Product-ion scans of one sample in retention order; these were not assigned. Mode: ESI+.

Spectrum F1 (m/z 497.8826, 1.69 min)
strong (>30%): 184.073 185.076 479.334
medium (5-30%): 86.098 104.109 105.112 125.001 314.279
weak (<5%): 166.062 313.273 420.261

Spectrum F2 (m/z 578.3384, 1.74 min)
strong (>30%): 104.107 184.075 184.080 266.065 462.277 478.325 518.310 520.339 560.324 560.369
medium (5-30%): 221.010 313.271

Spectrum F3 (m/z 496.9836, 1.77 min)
strong (>30%): 184.074 478.331
medium (5-30%): 86.099 104.109 125.001 313.275 479.333
weak (<5%): 166.063 185.076 258.110 419.255 494.771

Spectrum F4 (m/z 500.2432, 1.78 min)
strong (>30%): 184.077 185.080 186.076 186.086 250.992 458.152
medium (5-30%): 104.109 105.114 458.173

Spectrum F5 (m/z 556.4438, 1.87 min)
strong (>30%): 503.408 521.419 539.427
medium (5-30%): 379.286 391.357 415.285 467.390 485.397 498.345 556.447
weak (<5%): 223.168 375.365 405.364 457.403

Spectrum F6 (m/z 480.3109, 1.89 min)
strong (>30%): 339.289 480.305
medium (5-30%): 308.294 462.290 462.308
weak (<5%): 62.063 69.074 155.014 195.036 265.255 419.267 438.179 439.173 439.195

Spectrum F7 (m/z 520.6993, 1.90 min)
strong (>30%): 184.073
medium (5-30%): 104.110 258.109 309.299 484.384 502.401
weak (<5%): 86.101 166.062

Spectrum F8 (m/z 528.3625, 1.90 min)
strong (>30%): 469.291 528.364
medium (5-30%): 104.109 124.999 184.074 339.288
weak (<5%): 161.018 289.271 345.296 425.264 467.832 476.180 504.338 526.706

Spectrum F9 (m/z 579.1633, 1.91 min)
strong (>30%): 549.159 579.168
medium (5-30%): 117.010
weak (<5%): 223.051 223.059 271.204 279.113 335.175 433.165 519.271

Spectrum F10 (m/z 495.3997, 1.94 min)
strong (>30%): 435.169 477.393 495.404
medium (5-30%): 147.025 183.045 217.017 229.003 279.236 441.372
weak (<5%): 165.032 301.087 459.373 459.394 477.176

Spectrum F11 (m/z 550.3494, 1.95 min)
strong (>30%): 184.074 550.349
medium (5-30%): 59.064 229.002 435.167 491.227
weak (<5%): 86.098 125.001 183.041 195.046 286.107 436.174 491.262 548.639

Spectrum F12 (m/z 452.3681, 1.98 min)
strong (>30%): 452.374
medium (5-30%): 228.999 389.347 435.172
weak (<5%): 59.063 81.073 85.028 173.135 183.039 279.228 320.196 417.339 435.200 435.348

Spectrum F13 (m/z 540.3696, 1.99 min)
strong (>30%): 482.353 540.372
medium (5-30%): 184.078 439.150 480.158 482.371 499.090 499.252 522.423 523.424
weak (<5%): 104.104 104.110 260.022 319.191

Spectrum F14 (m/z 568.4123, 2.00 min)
strong (>30%): 510.356
medium (5-30%): 184.073 492.344 568.409
weak (<5%): 104.107 507.224

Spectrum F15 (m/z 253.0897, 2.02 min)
strong (>30%): 59.065 116.969 195.036
medium (5-30%): 134.978 253.089
weak (<5%): 88.937 114.953 152.989

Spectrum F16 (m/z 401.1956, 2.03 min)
strong (>30%): 319.194 401.197
medium (5-30%): 341.095
weak (<5%): 289.058

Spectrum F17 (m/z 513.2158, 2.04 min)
strong (>30%): 457.153 513.219
medium (5-30%): 232.983 319.196
weak (<5%): 148.888 250.989

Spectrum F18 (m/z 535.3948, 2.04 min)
strong (>30%): 476.274 533.643
medium (5-30%): 104.107 105.110 255.163 321.203 346.007 377.088 445.196 475.197 475.215 492.280 504.336 505.784

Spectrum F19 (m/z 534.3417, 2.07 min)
strong (>30%): 475.270 534.343
medium (5-30%): 104.109 474.268
weak (<5%): 86.097 105.112 146.980 329.294 397.048 430.241 493.164 493.318

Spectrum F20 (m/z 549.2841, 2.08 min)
strong (>30%): 59.065
medium (5-30%): 104.107 184.074 229.002 435.172 489.244 490.236 493.249 493.277 531.352 547.586
weak (<5%): 105.111 531.369

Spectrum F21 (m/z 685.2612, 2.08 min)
strong (>30%): 195.037 685.257
medium (5-30%): 116.970 435.170

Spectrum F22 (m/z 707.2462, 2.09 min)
strong (>30%): 427.011 457.151 513.215 707.250
medium (5-30%): 217.017 324.906 510.361
weak (<5%): 232.983 324.919 445.018 445.042 513.367

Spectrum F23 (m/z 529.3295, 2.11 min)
strong (>30%): 184.072 529.331
medium (5-30%): 104.110 125.000 125.013 327.290 492.343
weak (<5%): 86.096 136.929 162.945 240.100 316.943 358.010 433.263

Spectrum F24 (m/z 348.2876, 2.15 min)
strong (>30%): 307.195 348.291
medium (5-30%): 154.140 325.208
weak (<5%): 79.059 139.054 313.268

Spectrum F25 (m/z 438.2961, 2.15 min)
strong (>30%): 438.299
medium (5-30%): 266.285 284.293 364.265 420.289
weak (<5%): 84.083 149.024 195.038 256.961 319.194 378.203 385.320

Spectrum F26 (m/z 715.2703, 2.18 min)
strong (>30%): 195.036 715.272
medium (5-30%): 116.969 184.071 465.176
weak (<5%): 134.981 195.063 213.049 465.193 697.181 697.492

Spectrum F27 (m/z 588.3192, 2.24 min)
strong (>30%): 433.157 588.320
medium (5-30%): 100.113 195.036 294.246 377.095 528.198 532.132
weak (<5%): 200.045 277.049 321.026 472.092 528.157 571.285

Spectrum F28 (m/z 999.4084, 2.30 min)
strong (>30%): 511.197 999.414
medium (5-30%): 184.073 455.134 743.317 871.068 896.434 939.230
weak (<5%): 546.348 687.113 721.190 721.213 918.588 978.481

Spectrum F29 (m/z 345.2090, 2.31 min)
strong (>30%): 345.211
weak (<5%): 56.969 116.969 303.923

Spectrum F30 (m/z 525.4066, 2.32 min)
strong (>30%): 184.073
medium (5-30%): 185.076 507.368
weak (<5%): 86.097 125.001

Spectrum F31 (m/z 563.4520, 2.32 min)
strong (>30%): 339.250 504.256
medium (5-30%): 162.955 283.187 561.648
weak (<5%): 247.162 301.213 503.201 503.309 507.293 545.438 546.404

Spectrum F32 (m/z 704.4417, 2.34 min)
strong (>30%): 704.448
medium (5-30%): 184.073 510.226 510.287 521.381 541.211 644.320 645.355
weak (<5%): 447.990 509.384 510.354 644.226 644.466 674.319

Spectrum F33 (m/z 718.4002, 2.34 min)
strong (>30%): 184.074 524.373
medium (5-30%): 658.332
weak (<5%): 506.368 506.383 617.443 658.200 658.355 677.399

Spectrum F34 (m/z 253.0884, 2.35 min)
strong (>30%): 59.064 116.969 195.036
medium (5-30%): 134.978 253.092
weak (<5%): 88.941 114.952 152.988

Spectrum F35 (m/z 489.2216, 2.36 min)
strong (>30%): 232.984 489.224
medium (5-30%): 148.888 250.997 294.997 295.009 295.192 295.214 321.029
weak (<5%): 146.872 146.889 147.021 233.004

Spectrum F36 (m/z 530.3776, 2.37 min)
strong (>30%): 232.982 489.222 530.380
medium (5-30%): 471.302
weak (<5%): 148.888 250.990 341.301 429.139 489.345

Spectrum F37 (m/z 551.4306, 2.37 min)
strong (>30%): 295.193 491.232 551.433
medium (5-30%): 313.211 431.104 473.247 489.232 490.228
weak (<5%): 205.200 319.200 493.233 510.303

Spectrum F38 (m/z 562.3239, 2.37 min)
strong (>30%): 441.222 502.221 503.253 562.326
medium (5-30%): 217.021 279.949 306.017 502.121 521.255

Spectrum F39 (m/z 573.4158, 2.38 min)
strong (>30%): 453.184 573.418
medium (5-30%): 195.038 513.207
weak (<5%): 134.976 315.175 317.112 471.181 490.225 491.233 513.151 513.321 514.293 555.446

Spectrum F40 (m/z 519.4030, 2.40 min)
strong (>30%): 519.397
medium (5-30%): 459.292 460.256 501.390
weak (<5%): 135.099

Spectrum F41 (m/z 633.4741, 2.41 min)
strong (>30%): 573.417
medium (5-30%): 264.117 295.193 299.139 299.146 427.152 462.659 571.186 615.440
weak (<5%): 597.469

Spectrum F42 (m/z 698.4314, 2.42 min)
strong (>30%): 515.367 698.435
medium (5-30%): 441.982 504.298 530.374 620.166 639.360 639.385
weak (<5%): 184.076 442.012 570.304 595.169 638.158 680.413

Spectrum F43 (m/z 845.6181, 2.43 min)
strong (>30%): 184.074 650.439 651.437 651.464
medium (5-30%): 104.107 195.035 546.356 547.376 589.277 785.402 793.950
weak (<5%): 185.075

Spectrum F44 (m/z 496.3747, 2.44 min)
strong (>30%): 104.108 184.075 478.331
medium (5-30%): 125.000 217.016 419.262
weak (<5%): 86.099

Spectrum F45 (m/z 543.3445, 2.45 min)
strong (>30%): 543.346
medium (5-30%): 104.108 341.304 506.363 513.808
weak (<5%): 162.946 240.102 316.952 323.225 447.224 459.219 503.242 506.302 524.391

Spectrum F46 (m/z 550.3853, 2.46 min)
strong (>30%): 184.073 550.381
weak (<5%): 221.078 490.217

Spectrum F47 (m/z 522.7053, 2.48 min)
strong (>30%): 104.106 184.075 504.342 504.410
medium (5-30%): 86.098 86.104 125.002 163.012 504.390

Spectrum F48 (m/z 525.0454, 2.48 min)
strong (>30%): 184.074 506.360
medium (5-30%): 104.108 125.001 341.306 507.362 522.733
weak (<5%): 86.099 166.063 258.107 522.703

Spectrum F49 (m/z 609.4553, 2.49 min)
strong (>30%): 609.460
medium (5-30%): 86.100 184.074 327.227 415.212 538.391 551.355
weak (<5%): 104.113 185.073 415.237

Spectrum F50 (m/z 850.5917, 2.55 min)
strong (>30%): 546.354 850.584
medium (5-30%): 465.236 487.280 568.337
weak (<5%): 104.109 262.082 747.485

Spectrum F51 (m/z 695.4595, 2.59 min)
strong (>30%): 580.541 635.452 695.460
medium (5-30%): 59.062 184.071 321.210 412.038 413.031 554.295 635.205 635.432 635.477 636.355 636.402

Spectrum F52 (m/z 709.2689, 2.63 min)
strong (>30%): 427.013 709.269
medium (5-30%): 324.910 342.909 445.023 660.295
weak (<5%): 232.975 366.947 425.670

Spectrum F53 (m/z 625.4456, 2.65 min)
strong (>30%): 625.451
medium (5-30%): 617.464
weak (<5%): 595.246

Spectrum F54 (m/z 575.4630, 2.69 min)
strong (>30%): 515.233 515.335 557.454
medium (5-30%): 149.131 151.115 232.990 389.337 395.129 403.350 461.366 515.282

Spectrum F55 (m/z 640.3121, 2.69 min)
strong (>30%): 584.251 640.313
medium (5-30%): 528.185 583.251
weak (<5%): 338.023 339.032 340.027 394.094 395.098 396.098 526.187 527.186 527.215 582.249

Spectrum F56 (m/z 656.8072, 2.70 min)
strong (>30%): 583.249 637.303 639.311
medium (5-30%): 525.175 527.186 581.239 582.244 656.807
weak (<5%): 337.023 394.089 395.094 526.183 638.310 654.335

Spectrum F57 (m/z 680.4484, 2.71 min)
strong (>30%): 680.445
medium (5-30%): 184.073 582.248 583.245 637.306 638.319 639.312
weak (<5%): 337.018 526.189 527.180 581.241 583.271 621.309 638.296

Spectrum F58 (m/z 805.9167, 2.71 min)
strong (>30%): 581.240 637.303 797.410 805.922
medium (5-30%): 525.185 656.275 656.295 769.405
weak (<5%): 321.212 654.325 665.322 735.262 735.283 796.897

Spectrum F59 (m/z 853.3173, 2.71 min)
strong (>30%): 217.018 659.289 853.312

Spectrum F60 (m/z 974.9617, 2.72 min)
strong (>30%): 637.304 659.287 974.950
medium (5-30%): 581.244 638.312 639.313 654.335 966.444
weak (<5%): 525.177 640.323 657.191

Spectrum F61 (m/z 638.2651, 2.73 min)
strong (>30%): 582.246
medium (5-30%): 337.024 393.086 394.090 525.180 526.183 581.242
weak (<5%): 338.027 469.119 470.121

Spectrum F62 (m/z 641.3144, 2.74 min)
strong (>30%): 581.241 585.256 641.314
medium (5-30%): 337.024 338.031 339.027 469.122 525.184 526.184 528.182 529.189 582.249 584.255
weak (<5%): 638.316

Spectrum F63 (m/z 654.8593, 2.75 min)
strong (>30%): 581.242 637.305
medium (5-30%): 525.180 582.245 638.308
weak (<5%): 337.025 393.087 469.117

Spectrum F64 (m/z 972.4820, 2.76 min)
strong (>30%): 637.304
medium (5-30%): 581.241 654.331 972.482

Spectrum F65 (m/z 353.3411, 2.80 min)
strong (>30%): 148.890 232.983 293.002 353.339
medium (5-30%): 109.099 123.116 125.136 137.133 146.874 195.037 250.998 270.108 312.200 317.313

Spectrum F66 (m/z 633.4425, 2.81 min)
strong (>30%): 633.438
medium (5-30%): 299.135 355.216
weak (<5%): 59.063 195.028 299.105 337.137 353.193 615.432 615.490

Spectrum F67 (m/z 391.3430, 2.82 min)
strong (>30%): 309.211
medium (5-30%): 116.968 149.023 167.040 195.035 196.038 197.043 327.221 330.952 350.240 373.047
weak (<5%): 251.046 279.161 304.867

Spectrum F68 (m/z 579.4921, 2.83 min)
strong (>30%): 561.488 579.496
medium (5-30%): 355.218 543.463 543.487 561.523
weak (<5%): 59.063 139.113 195.035 263.232 307.269

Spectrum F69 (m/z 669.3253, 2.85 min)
strong (>30%): 613.279 669.328
medium (5-30%): 369.177 440.970 440.986 441.994 617.995
weak (<5%): 441.964 548.965

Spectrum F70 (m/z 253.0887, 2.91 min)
strong (>30%): 59.064 116.968 195.036
medium (5-30%): 134.982 253.089
weak (<5%): 88.939 114.951 195.060

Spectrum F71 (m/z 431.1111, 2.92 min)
strong (>30%): 195.036 237.084
medium (5-30%): 116.971 237.108 431.110
weak (<5%): 134.979 195.056

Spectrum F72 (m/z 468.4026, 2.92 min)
strong (>30%): 405.375 433.386 468.398
medium (5-30%): 296.318 415.352
weak (<5%): 303.266

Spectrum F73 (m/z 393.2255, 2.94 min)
strong (>30%): 149.023 195.036 203.043 376.258 393.224
medium (5-30%): 165.069 166.076 166.087 167.036 201.044 352.046
weak (<5%): 148.888 165.075 203.064

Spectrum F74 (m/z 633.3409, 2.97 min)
strong (>30%): 633.337
medium (5-30%): 59.063 59.067 232.987 571.178

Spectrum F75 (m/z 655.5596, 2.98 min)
strong (>30%): 655.559
medium (5-30%): 59.064 582.244 638.307
weak (<5%): 59.081 219.177 337.027 444.334 526.179 581.240 582.289

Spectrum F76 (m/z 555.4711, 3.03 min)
strong (>30%): 355.072 356.070 372.104 555.465
medium (5-30%): 59.064 207.032 223.062 224.068 266.997 268.004 281.048 371.101 495.216 519.425

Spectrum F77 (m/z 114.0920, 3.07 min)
strong (>30%): 114.093
medium (5-30%): 55.065 69.083 79.062 96.079
weak (<5%): 69.072

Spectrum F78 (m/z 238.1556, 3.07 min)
strong (>30%): 116.969 117.970 196.039
medium (5-30%): 84.089 88.943 195.040 196.111
weak (<5%): 114.949

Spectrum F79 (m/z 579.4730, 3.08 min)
strong (>30%): 59.066 171.104 561.466 561.488 561.509

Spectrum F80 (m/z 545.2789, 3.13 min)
strong (>30%): 229.002 435.173 545.281
medium (5-30%): 183.040 195.031 379.105
weak (<5%): 183.051 195.041

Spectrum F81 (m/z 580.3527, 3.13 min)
strong (>30%): 195.037
medium (5-30%): 116.966 245.224 580.347

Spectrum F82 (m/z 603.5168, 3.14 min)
strong (>30%): 603.511
medium (5-30%): 323.277 573.268 585.503
weak (<5%): 195.035

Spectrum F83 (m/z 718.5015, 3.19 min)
strong (>30%): 718.494
medium (5-30%): 184.073
weak (<5%): 640.202

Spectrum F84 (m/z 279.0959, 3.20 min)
strong (>30%): 149.024 201.047 279.095
medium (5-30%): 98.976 159.000 205.083
weak (<5%): 121.032 128.070 131.091 159.033 167.036 171.037 173.049

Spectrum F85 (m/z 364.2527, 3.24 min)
strong (>30%): 323.225
medium (5-30%): 329.293 341.240 347.302
weak (<5%): 254.252 255.256 255.266 273.266 322.212 327.291 328.294 329.321

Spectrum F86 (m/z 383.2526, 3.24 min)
strong (>30%): 323.224 383.257
medium (5-30%): 309.212 324.228 341.235
weak (<5%): 98.977 341.245

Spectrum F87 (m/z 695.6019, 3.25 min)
strong (>30%): 351.307 580.534
medium (5-30%): 309.210 411.036 635.455 695.604
weak (<5%): 266.887 350.205 355.211 429.048

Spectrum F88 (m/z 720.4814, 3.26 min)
strong (>30%): 720.474
medium (5-30%): 184.074
weak (<5%): 482.775 660.350

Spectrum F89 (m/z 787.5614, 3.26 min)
strong (>30%): 443.268 727.538 787.559
medium (5-30%): 309.210 383.246 401.257 635.494 653.500
weak (<5%): 327.221

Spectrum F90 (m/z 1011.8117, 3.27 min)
strong (>30%): 667.518 1011.810
medium (5-30%): 309.210 727.536
weak (<5%): 383.247 635.491 653.501

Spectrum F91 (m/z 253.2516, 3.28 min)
strong (>30%): 59.064 116.969 195.036
medium (5-30%): 134.980
weak (<5%): 88.939 114.951 152.990

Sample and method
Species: Homo sapiens
Material: plasma
Method: QTOF positive mode
Title: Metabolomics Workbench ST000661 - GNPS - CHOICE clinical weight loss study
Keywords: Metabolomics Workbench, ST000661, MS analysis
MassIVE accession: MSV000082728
